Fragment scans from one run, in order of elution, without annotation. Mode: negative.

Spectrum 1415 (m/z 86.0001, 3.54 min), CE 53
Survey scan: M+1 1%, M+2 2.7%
strong (>30%): 86.000
weak (<5%): 50.107 51.010 54.022 54.344 59.732 60.591 70.257

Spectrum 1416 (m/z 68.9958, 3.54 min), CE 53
strong (>30%): 52.067 52.996 54.023 63.499 64.754

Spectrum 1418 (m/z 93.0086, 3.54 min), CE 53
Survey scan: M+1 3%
strong (>30%): 65.015 65.999 93.010

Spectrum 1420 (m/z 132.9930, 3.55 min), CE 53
strong (>30%): 68.996
medium (5-30%): 93.025 112.987

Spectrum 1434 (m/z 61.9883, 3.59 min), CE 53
strong (>30%): 61.988

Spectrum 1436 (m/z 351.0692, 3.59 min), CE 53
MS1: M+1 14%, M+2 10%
strong (>30%): 58.030 71.078 90.070 103.015 128.037 175.883 351.070

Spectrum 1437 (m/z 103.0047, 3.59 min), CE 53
strong (>30%): 59.014 61.988
medium (5-30%): 51.001

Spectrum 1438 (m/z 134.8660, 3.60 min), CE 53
strong (>30%): 134.867
medium (5-30%): 65.015 89.025 92.026 99.927

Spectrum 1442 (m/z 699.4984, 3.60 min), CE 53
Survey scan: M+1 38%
strong (>30%): 78.959
medium (5-30%): 91.992 152.997 283.265 599.797 699.502
weak (<5%): 105.083 109.030 109.979 467.267

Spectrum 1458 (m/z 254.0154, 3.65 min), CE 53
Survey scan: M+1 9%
strong (>30%): 61.988
medium (5-30%): 162.980 241.183
weak (<5%): 56.900

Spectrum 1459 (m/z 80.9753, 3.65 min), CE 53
strong (>30%): 70.449 77.024 77.056

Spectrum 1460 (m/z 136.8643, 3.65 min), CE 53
strong (>30%): 91.994 136.864
medium (5-30%): 56.410 66.502 66.653 93.035 107.328 126.465

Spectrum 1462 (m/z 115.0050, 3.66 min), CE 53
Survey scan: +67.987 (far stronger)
strong (>30%): 68.996 71.014 91.992 92.238 110.301

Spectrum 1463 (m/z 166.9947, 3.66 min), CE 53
strong (>30%): 68.996 91.991
medium (5-30%): 50.299 52.181 105.195

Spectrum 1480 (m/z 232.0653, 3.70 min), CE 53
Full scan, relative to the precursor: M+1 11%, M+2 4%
strong (>30%): 79.958 80.966
medium (5-30%): 99.927 114.077 232.066

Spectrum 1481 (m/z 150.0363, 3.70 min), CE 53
strong (>30%): 91.877 91.989 106.006
medium (5-30%): 53.898 73.035 125.946 141.860

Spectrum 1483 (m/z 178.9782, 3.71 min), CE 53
strong (>30%): 84.991 91.992
medium (5-30%): 51.918 61.888 87.111 171.807

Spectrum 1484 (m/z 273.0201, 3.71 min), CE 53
strong (>30%): 68.996 89.025 112.988 130.905
medium (5-30%): 91.991

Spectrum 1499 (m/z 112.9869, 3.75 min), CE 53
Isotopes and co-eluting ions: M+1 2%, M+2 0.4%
strong (>30%): 68.996
weak (<5%): 112.987

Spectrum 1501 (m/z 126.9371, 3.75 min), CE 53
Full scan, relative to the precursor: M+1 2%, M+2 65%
strong (>30%): 82.947
medium (5-30%): 85.980 91.992 98.957

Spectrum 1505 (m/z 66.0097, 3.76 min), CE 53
strong (>30%): 66.010
weak (<5%): 61.292

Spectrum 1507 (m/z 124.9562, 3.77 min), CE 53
strong (>30%): 96.961
medium (5-30%): 61.988 79.958 91.990

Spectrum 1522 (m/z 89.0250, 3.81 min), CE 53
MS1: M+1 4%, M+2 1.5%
strong (>30%): 89.025
weak (<5%): 71.014 87.009

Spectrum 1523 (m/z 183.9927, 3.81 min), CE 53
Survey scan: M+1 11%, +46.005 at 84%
strong (>30%): 68.996 69.999
medium (5-30%): 91.992 112.987 113.990
weak (<5%): 81.894

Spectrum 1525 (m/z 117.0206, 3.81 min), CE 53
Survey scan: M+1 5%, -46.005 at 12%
strong (>30%): 73.030
medium (5-30%): 59.054 91.990 99.010 117.021

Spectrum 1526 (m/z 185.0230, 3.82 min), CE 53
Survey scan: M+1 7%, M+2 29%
strong (>30%): 68.996
medium (5-30%): 130.832 150.925 163.186

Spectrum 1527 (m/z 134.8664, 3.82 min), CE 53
strong (>30%): 134.867
medium (5-30%): 65.015 89.025 91.990 92.026 99.879 130.909

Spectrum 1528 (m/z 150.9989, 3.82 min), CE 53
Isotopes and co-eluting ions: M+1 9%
strong (>30%): 51.185 56.487 59.883 90.684 97.058 107.515 110.764 137.842

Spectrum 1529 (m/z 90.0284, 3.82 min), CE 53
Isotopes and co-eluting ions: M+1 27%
strong (>30%): 90.029
medium (5-30%): 68.793 73.606 84.430

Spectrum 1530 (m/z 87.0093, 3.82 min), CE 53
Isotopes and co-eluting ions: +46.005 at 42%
strong (>30%): 53.689 54.789 59.526 59.615 60.200 77.582

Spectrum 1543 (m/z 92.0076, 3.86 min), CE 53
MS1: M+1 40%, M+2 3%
strong (>30%): 58.490 69.444 80.221

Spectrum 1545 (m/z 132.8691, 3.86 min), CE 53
strong (>30%): 68.996 91.991 132.869
medium (5-30%): 112.987

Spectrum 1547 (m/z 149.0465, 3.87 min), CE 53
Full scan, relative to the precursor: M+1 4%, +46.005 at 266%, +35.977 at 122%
strong (>30%): 59.014 71.014 81.426 123.353 144.894

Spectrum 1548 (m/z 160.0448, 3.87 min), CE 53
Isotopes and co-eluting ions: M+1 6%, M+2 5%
strong (>30%): 51.096 52.873 58.304 83.658 95.227 105.933

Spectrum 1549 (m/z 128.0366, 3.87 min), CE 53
strong (>30%): 59.915 91.991 119.982 128.037

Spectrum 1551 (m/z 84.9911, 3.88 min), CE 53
strong (>30%): 83.264 84.991
medium (5-30%): 50.258

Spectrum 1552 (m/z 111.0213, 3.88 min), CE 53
strong (>30%): 52.218 53.640 56.558 62.255 68.470 75.056 100.563 111.021

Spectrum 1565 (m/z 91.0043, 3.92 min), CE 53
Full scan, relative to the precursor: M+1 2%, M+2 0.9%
strong (>30%): 55.709 62.191 63.471

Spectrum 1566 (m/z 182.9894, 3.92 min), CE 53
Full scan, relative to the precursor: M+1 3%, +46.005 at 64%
strong (>30%): 68.996
medium (5-30%): 112.987

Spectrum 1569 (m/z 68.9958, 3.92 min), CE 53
strong (>30%): 54.845 64.509

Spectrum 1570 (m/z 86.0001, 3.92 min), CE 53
strong (>30%): 86.000
medium (5-30%): 54.905 60.163
weak (<5%): 56.896

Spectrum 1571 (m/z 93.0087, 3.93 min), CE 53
strong (>30%): 65.015 65.999 93.010
medium (5-30%): 64.007

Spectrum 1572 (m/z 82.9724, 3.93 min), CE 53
strong (>30%): 62.133

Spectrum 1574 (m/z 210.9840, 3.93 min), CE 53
strong (>30%): 59.311 78.485 86.677 91.993 138.366 145.605 183.750

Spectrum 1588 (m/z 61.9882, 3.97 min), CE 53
strong (>30%): 61.988

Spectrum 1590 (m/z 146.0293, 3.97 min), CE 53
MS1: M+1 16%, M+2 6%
strong (>30%): 53.225 60.923 74.025 95.181 113.663 117.672

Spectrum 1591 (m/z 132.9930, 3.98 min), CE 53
strong (>30%): 68.996
medium (5-30%): 95.802 112.987 113.446

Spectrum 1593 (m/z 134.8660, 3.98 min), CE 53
strong (>30%): 91.989 134.867
medium (5-30%): 79.113 89.025 92.026 124.881

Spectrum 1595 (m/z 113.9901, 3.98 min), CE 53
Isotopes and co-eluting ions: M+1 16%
strong (>30%): 51.020 68.996 69.999 89.872 91.992

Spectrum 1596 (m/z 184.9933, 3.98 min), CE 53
strong (>30%): 68.996 91.990
medium (5-30%): 55.452 55.740 56.740 70.897 90.405 127.356 154.206

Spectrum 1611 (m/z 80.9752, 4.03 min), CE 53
strong (>30%): 53.399 59.266

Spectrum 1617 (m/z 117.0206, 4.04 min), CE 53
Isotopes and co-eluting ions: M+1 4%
strong (>30%): 59.154 91.991

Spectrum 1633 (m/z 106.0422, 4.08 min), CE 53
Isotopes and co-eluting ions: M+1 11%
strong (>30%): 59.083 78.715 91.994
medium (5-30%): 57.623 59.935

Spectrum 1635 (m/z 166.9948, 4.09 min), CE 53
strong (>30%): 68.996
medium (5-30%): 65.906 74.885 86.067 91.993 163.966

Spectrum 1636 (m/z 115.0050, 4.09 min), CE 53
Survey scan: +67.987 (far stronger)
strong (>30%): 91.991
medium (5-30%): 55.193 59.230 60.113 66.738 67.240 68.996 78.640 86.040 87.718 93.141 102.513

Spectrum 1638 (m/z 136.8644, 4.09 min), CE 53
strong (>30%): 51.838 65.520 75.257 84.985 91.568 94.937 97.662 136.864

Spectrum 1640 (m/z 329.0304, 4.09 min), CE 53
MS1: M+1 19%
strong (>30%): 79.958 91.991 124.009
medium (5-30%): 51.074 79.939 125.871 190.901 250.157

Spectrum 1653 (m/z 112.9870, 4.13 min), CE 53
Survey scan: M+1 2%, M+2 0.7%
strong (>30%): 68.996
weak (<5%): 112.987

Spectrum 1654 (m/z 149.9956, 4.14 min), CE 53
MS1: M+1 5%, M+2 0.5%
strong (>30%): 106.006 149.996
medium (5-30%): 91.991 112.152

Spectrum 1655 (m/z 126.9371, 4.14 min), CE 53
strong (>30%): 82.947 91.988
medium (5-30%): 80.108 91.995 110.987

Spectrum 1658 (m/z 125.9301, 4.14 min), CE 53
strong (>30%): 91.989 91.994 125.930
medium (5-30%): 63.968 65.070

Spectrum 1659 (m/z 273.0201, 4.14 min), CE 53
strong (>30%): 68.996
medium (5-30%): 57.401 69.617 76.285 97.686 117.666 151.622

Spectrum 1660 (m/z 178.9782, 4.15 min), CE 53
strong (>30%): 84.991
medium (5-30%): 52.589 54.266 54.439 75.351

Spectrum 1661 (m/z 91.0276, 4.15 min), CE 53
strong (>30%): 71.172 84.437 85.925

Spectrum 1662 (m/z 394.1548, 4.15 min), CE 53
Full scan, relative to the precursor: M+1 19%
strong (>30%): 79.958 91.992 124.009
medium (5-30%): 71.889 96.094 175.978 308.111

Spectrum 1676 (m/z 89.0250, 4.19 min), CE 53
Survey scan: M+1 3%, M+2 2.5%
strong (>30%): 89.025
weak (<5%): 58.127 62.133 63.360 71.014 87.010

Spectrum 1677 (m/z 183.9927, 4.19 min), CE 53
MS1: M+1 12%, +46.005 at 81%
strong (>30%): 68.996 69.999
medium (5-30%): 91.992 112.987 113.990
weak (<5%): 85.921 112.949

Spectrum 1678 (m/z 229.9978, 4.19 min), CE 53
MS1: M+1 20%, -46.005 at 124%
strong (>30%): 68.996
medium (5-30%): 69.999 112.987 113.990
weak (<5%): 67.898 79.087 91.990 101.056 116.124 171.032 172.953

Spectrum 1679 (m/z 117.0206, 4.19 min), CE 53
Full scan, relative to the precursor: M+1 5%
strong (>30%): 73.030
medium (5-30%): 72.956 91.992 117.021

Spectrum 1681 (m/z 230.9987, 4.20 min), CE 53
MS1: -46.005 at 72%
strong (>30%): 68.996
medium (5-30%): 60.968 114.992 225.071

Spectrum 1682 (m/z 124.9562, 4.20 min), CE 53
strong (>30%): 96.961
medium (5-30%): 50.897 61.982 79.958

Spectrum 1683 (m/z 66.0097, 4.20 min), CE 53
strong (>30%): 66.010
weak (<5%): 50.200 50.897 51.323

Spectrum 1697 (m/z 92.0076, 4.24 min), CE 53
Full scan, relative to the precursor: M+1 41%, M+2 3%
strong (>30%): 50.204 51.557 57.020 63.613 83.502

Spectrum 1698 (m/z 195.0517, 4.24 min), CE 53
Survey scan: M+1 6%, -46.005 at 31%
strong (>30%): 59.014 71.014 80.966 91.989 94.882 118.126 164.851
medium (5-30%): 53.083

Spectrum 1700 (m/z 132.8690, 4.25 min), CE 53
strong (>30%): 68.996 132.869
medium (5-30%): 91.992 112.987

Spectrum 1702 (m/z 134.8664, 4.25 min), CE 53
strong (>30%): 89.025 134.867
medium (5-30%): 56.073 65.015 78.063 86.089 92.026 98.031

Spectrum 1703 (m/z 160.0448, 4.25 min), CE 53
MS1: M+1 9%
strong (>30%): 51.551 53.705 54.680 68.760 68.808 70.596 73.296 91.993 101.154 153.482

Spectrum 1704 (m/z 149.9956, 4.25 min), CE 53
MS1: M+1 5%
strong (>30%): 54.233 91.992 104.633 115.897

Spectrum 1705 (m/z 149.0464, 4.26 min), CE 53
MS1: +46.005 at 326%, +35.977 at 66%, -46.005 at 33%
strong (>30%): 62.291 70.219 85.387 91.992 103.639 114.787

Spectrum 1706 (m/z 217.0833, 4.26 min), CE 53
strong (>30%): 51.975 74.040 91.991 113.073 116.852 125.004

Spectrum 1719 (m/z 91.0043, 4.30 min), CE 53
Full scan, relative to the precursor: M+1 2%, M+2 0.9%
strong (>30%): 55.328 58.030 59.287 60.169 61.035 64.881 71.280

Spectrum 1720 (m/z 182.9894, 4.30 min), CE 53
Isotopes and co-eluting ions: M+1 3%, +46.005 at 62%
strong (>30%): 68.996
medium (5-30%): 112.987

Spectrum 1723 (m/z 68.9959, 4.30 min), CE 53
strong (>30%): 51.350 66.085

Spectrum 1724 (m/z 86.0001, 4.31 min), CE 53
strong (>30%): 86.000
medium (5-30%): 75.655 79.237
weak (<5%): 75.148

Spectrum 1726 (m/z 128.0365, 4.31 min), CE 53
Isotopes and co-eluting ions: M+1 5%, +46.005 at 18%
strong (>30%): 91.989 128.037
medium (5-30%): 91.994 118.843

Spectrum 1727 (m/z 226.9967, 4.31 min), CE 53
strong (>30%): 53.613 60.508 64.162 64.209 80.739 94.559 136.393 149.983 153.969 189.415 201.273

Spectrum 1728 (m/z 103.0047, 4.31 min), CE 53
strong (>30%): 59.014
medium (5-30%): 50.074 55.923 91.991

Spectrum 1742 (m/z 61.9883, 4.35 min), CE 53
strong (>30%): 61.988

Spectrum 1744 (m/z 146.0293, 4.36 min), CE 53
strong (>30%): 54.019 59.210 61.819 66.281 79.621 85.961 91.992 140.312

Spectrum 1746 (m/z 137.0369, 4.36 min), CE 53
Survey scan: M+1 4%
strong (>30%): 93.047
medium (5-30%): 66.035 91.990 137.037

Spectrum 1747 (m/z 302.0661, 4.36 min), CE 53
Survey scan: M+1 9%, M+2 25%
strong (>30%): 56.447 59.240 70.828 91.991 96.152 98.989 106.351 123.766 145.467 156.765 207.723

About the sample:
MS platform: Thermo Q Exactive Orbitrap
Study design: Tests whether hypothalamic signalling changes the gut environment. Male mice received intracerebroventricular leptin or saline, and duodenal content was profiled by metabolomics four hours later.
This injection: run type: pooled QC; sample source: Quality Control; treatment group: Quality Control; chromatography: HILIC; Merck SeQuant ZIC-HILIC (150 x 2.1 mm, 5 µm); material: Duodenum
Project: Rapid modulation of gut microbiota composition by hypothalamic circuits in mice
